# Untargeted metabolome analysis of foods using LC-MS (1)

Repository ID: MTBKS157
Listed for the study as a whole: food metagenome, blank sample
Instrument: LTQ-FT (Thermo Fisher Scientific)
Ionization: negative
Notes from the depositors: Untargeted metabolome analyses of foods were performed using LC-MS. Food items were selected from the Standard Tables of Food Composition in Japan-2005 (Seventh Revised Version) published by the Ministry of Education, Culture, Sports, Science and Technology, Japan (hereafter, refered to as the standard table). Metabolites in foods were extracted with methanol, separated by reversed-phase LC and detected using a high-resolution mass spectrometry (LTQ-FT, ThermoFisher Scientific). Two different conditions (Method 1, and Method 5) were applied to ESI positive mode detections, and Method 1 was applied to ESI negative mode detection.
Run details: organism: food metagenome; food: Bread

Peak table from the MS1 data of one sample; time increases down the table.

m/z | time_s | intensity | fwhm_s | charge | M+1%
1023.323 | 576 | 9.7e3 | 23 | - | -
847.858 | 576 | 8.8e3 | 25 | - | -
1014.834 | 576 | 8.1e3 | 29 | - | -
874.856 | 576 | 7.9e3 | 32 | 1 | 80
832.859 | 576 | 7.7e3 | 14 | - | -
654.881 | 576 | 7.5e3 | 36 | - | -
772.874 | 576 | 7.3e3 | 34 | - | -
1131.813 | 576 | 6.7e3 | 27 | - | -
376.911 | 576 | 6.5e3 | 52 | - | -
844.861 | 578 | 3.3e4 | 34 | - | -
843.863 | 578 | 3.2e4 | 32 | - | -
558.911 | 578 | 2.7e4 | 38 | - | -
672.891 | 578 | 2.4e4 | 34 | - | -
542.897 | 578 | 1.7e4 | 34 | - | -
1073.824 | 578 | 1.6e4 | 34 | - | -
275.957 | 578 | 1.6e4 | 34 | - | -
789.241 | 578 | 1.6e4 | 26 | - | -
901.854 | 578 | 1.6e4 | 29 | - | -
845.362 | 578 | 1.4e4 | 18 | - | -
358.945 | 578 | 1.3e4 | 34 | - | -
773.873 | 578 | 1.2e4 | 34 | 1 | 72
500.938 | 578 | 1.1e4 | 12 | 1 | 40
731.380 | 578 | 8.8e3 | 34 | - | -
460.400 | 578 | 8.3e3 | 14 | - | -
788.371 | 578 | 8.3e3 | 32 | - | -
644.896 | 578 | 8.1e3 | 23 | - | -
1104.931 | 578 | 7.8e3 | 6 | - | -
645.896 | 578 | 7.8e3 | 27 | - | -
274.961 | 578 | 7.8e3 | 34 | - | -
502.254 | 578 | 7.6e3 | 17 | - | -
1159.810 | 578 | 7.5e3 | 32 | 1 | 81
790.868 | 578 | 7.5e3 | 34 | - | -
1010.823 | 578 | 7.2e3 | 25 | - | -
674.389 | 578 | 6.9e3 | 20 | - | -
492.889 | 578 | 6.8e3 | 47 | - | -
918.828 | 578 | 6.8e3 | 14 | - | -
729.381 | 578 | 6.5e3 | 34 | - | -
782.360 | 578 | 6.4e3 | 27 | - | -
1018.332 | 578 | 6.4e3 | 36 | - | -
273.962 | 579 | 2.4e4 | 36 | - | -
787.872 | 579 | 2.3e4 | 32 | 1 | 79
613.862 | 579 | 2.1e4 | 19 | - | -
690.593 | 579 | 2.1e4 | 15 | - | -
902.852 | 579 | 1.7e4 | 32 | 1 | 86
789.250 | 579 | 1.6e4 | 17 | - | -
552.478 | 579 | 1.4e4 | 15 | - | -
476.920 | 579 | 1.2e4 | 43 | - | -
1044.828 | 579 | 1.2e4 | 32 | - | -
945.845 | 579 | 1.0e4 | 21 | 2 | 78
424.986 | 579 | 1.0e4 | 17 | - | -
500.910 | 579 | 9.4e3 | 36 | - | -
887.354 | 579 | 8.8e3 | 25 | - | -
1113.153 | 579 | 8.5e3 | 17 | - | -
1187.805 | 579 | 8.3e3 | 32 | 1 | 112
673.390 | 579 | 8.1e3 | 34 | - | -
920.788 | 579 | 8.0e3 | 17 | - | -
1047.826 | 579 | 7.4e3 | 34 | - | -
854.849 | 579 | 7.1e3 | 17 | - | -
911.341 | 579 | 7.1e3 | 27 | - | -
1116.817 | 579 | 6.8e3 | 25 | - | -
895.343 | 579 | 6.6e3 | 19 | - | -
540.900 | 581 | 2.3e4 | 38 | - | -
559.911 | 581 | 1.6e4 | 36 | - | -
674.888 | 581 | 1.5e4 | 38 | - | -
830.845 | 581 | 1.3e4 | 21 | - | -
591.901 | 581 | 1.2e4 | 36 | - | -
900.853 | 581 | 1.1e4 | 36 | - | -
394.624 | 581 | 1.1e4 | 19 | - | -
424.982 | 581 | 1.0e4 | 23 | - | -
944.843 | 581 | 9.4e3 | 36 | - | -
460.395 | 581 | 8.1e3 | 24 | - | -
1023.822 | 581 | 7.9e3 | 25 | 2 | 102
705.882 | 581 | 7.6e3 | 29 | - | -
987.839 | 581 | 7.0e3 | 17 | - | -
1001.836 | 581 | 6.9e3 | 32 | 1 | 101
744.859 | 582 | 4.2e4 | 23 | 1 | 69
700.886 | 582 | 4.1e4 | 34 | - | -
842.862 | 582 | 2.2e4 | 34 | - | -
786.871 | 582 | 2.2e4 | 32 | 2 | 59
860.838 | 582 | 2.1e4 | 25 | 1 | 54
673.892 | 582 | 2.1e4 | 34 | - | -
426.920 | 582 | 2.0e4 | 43 | - | -
859.841 | 582 | 1.9e4 | 23 | - | -
956.843 | 582 | 1.4e4 | 34 | - | -
1074.823 | 582 | 1.3e4 | 34 | 1 | 92
1017.833 | 582 | 1.1e4 | 34 | 1 | 86
738.370 | 582 | 1.0e4 | 16 | 2 | 58
1090.798 | 582 | 9.5e3 | 18 | 1 | 49
1354.018 | 582 | 8.9e3 | 29 | - | -
909.341 | 582 | 8.5e3 | 32 | 2 | 105
394.632 | 582 | 8.4e3 | 15 | - | -
803.850 | 582 | 8.1e3 | 31 | - | -
613.922 | 582 | 8.0e3 | 45 | - | -
760.875 | 582 | 7.9e3 | 38 | - | -
737.370 | 582 | 7.8e3 | 25 | - | -
1348.939 | 582 | 7.7e3 | 29 | - | -
1087.801 | 582 | 7.7e3 | 34 | - | -
960.342 | 582 | 7.5e3 | 21 | - | -
1185.806 | 582 | 7.3e3 | 15 | 1 | 106
606.877 | 582 | 7.2e3 | 21 | - | -
781.862 | 582 | 7.2e3 | 27 | 1 | 69
689.869 | 582 | 7.0e3 | 17 | - | -
1082.813 | 582 | 6.9e3 | 21 | - | -
905.850 | 582 | 6.8e3 | 29 | - | -
1073.322 | 582 | 6.7e3 | 23 | - | -
518.342 | 582 | 6.5e3 | 36 | - | -
958.842 | 584 | 2.7e4 | 34 | 1 | 94
815.868 | 584 | 2.0e4 | 36 | - | -
716.864 | 584 | 2.0e4 | 25 | 1 | 67
974.819 | 584 | 1.9e4 | 18 | 1 | 78
1072.823 | 584 | 1.6e4 | 32 | - | -
488.903 | 584 | 1.5e4 | 25 | 1 | 44
832.843 | 584 | 1.4e4 | 15 | 1 | 63
158.978 | 584 | 1.4e4 | 41 | - | -
1071.825 | 584 | 1.4e4 | 32 | - | -
774.373 | 584 | 1.2e4 | 32 | - | -
613.872 | 584 | 1.1e4 | 43 | - | -
244.964 | 584 | 1.1e4 | 36 | - | -
520.893 | 584 | 1.1e4 | 23 | - | -
561.909 | 584 | 1.0e4 | 32 | - | -
844.362 | 584 | 9.6e3 | 32 | - | -
902.352 | 584 | 9.2e3 | 29 | 1 | 70
928.848 | 584 | 9.0e3 | 38 | - | -
1061.805 | 584 | 8.6e3 | 15 | - | -
804.847 | 584 | 8.2e3 | 21 | - | -
1158.810 | 584 | 8.2e3 | 29 | - | -
688.868 | 584 | 8.1e3 | 25 | - | -
1189.805 | 584 | 7.9e3 | 28 | - | -
1343.901 | 584 | 7.8e3 | 27 | - | -
933.845 | 584 | 7.7e3 | 29 | - | -
614.918 | 584 | 7.5e3 | 40 | - | -
953.333 | 584 | 7.4e3 | 27 | 2 | 125
1202.781 | 584 | 7.2e3 | 19 | 1 | 116
761.838 | 584 | 6.9e3 | 21 | - | -
966.333 | 584 | 6.9e3 | 25 | 2 | 157
681.379 | 584 | 6.8e3 | 13 | 2 | 81
1003.335 | 584 | 6.8e3 | 25 | - | -
851.351 | 584 | 6.6e3 | 10 | 2 | 91
1009.822 | 584 | 6.4e3 | 21 | - | -
845.861 | 586 | 3.1e4 | 34 | 1 | 51
390.935 | 586 | 2.6e4 | 38 | - | -
816.865 | 586 | 2.6e4 | 34 | - | -
690.613 | 586 | 2.1e4 | 13 | - | -
613.880 | 586 | 1.9e4 | 13 | - | -
541.901 | 586 | 1.6e4 | 36 | - | -
973.822 | 586 | 1.5e4 | 23 | - | -
789.870 | 586 | 1.4e4 | 36 | - | -
789.268 | 586 | 1.4e4 | 13 | - | -
552.487 | 586 | 1.3e4 | 13 | - | -
704.880 | 586 | 1.2e4 | 34 | - | -
428.917 | 586 | 1.2e4 | 38 | - | -
1046.826 | 586 | 1.2e4 | 32 | - | -
427.920 | 586 | 1.1e4 | 34 | - | -
972.821 | 586 | 1.0e4 | 25 | - | -
590.908 | 586 | 1.0e4 | 18 | - | -
424.996 | 586 | 1.0e4 | 13 | - | -
831.847 | 586 | 9.7e3 | 19 | - | -
394.638 | 586 | 9.6e3 | 8 | - | -
1043.830 | 586 | 9.5e3 | 27 | - | -
773.374 | 586 | 9.4e3 | 27 | - | -
758.877 | 586 | 9.1e3 | 36 | 2 | 96
158.979 | 586 | 8.9e3 | 34 | - | -
895.843 | 586 | 8.9e3 | 27 | 2 | 83
946.824 | 586 | 8.8e3 | 23 | 1 | 79
620.858 | 586 | 8.5e3 | 10 | - | -
830.364 | 586 | 8.4e3 | 27 | - | -
944.345 | 586 | 8.2e3 | 25 | 1 | 84
967.332 | 586 | 8.0e3 | 23 | 2 | 99
646.856 | 586 | 7.7e3 | 21 | - | -
944.827 | 586 | 7.6e3 | 13 | 1 | 89
1104.960 | 586 | 7.3e3 | 10 | - | -
1060.805 | 586 | 7.1e3 | 27 | - | -
701.887 | 588 | 3.6e4 | 34 | - | -
532.875 | 588 | 2.0e4 | 25 | 1 | 24
747.857 | 588 | 1.8e4 | 25 | 1 | 43
858.840 | 588 | 1.6e4 | 29 | - | -
1089.799 | 588 | 1.2e4 | 21 | - | -
552.494 | 588 | 1.1e4 | 15 | - | -
556.878 | 588 | 1.1e4 | 25 | 1 | 58
276.954 | 588 | 1.0e4 | 34 | - | -
1088.799 | 588 | 1.0e4 | 23 | - | -
802.850 | 588 | 9.1e3 | 25 | - | -
901.354 | 588 | 9.0e3 | 38 | - | -
737.870 | 588 | 8.9e3 | 23 | - | -
832.363 | 588 | 8.7e3 | 34 | - | -
917.831 | 588 | 8.6e3 | 21 | - | -
543.898 | 588 | 7.2e3 | 41 | - | -
618.861 | 590 | 1.1e4 | 27 | - | -
394.645 | 590 | 1.0e4 | 15 | - | -
760.837 | 590 | 9.9e3 | 23 | - | -
425.002 | 590 | 9.8e3 | 10 | - | -
262.930 | 592 | 8.5e3 | 49 | - | -
500.938 | 595 | 9.5e3 | 19 | - | -
270.980 | 603 | 6.3e3 | 24 | - | -
690.574 | 605 | 1.0e4 | 13 | - | -
552.457 | 608 | 6.7e3 | 16 | - | -
710.235 | 612 | 8.8e3 | 20 | - | -
613.831 | 612 | 8.0e3 | 10 | - | -
1349.393 | 612 | 6.5e3 | 11 | 2 | 111
1489.475 | 615 | 2.8e4 | 14 | 2 | 93
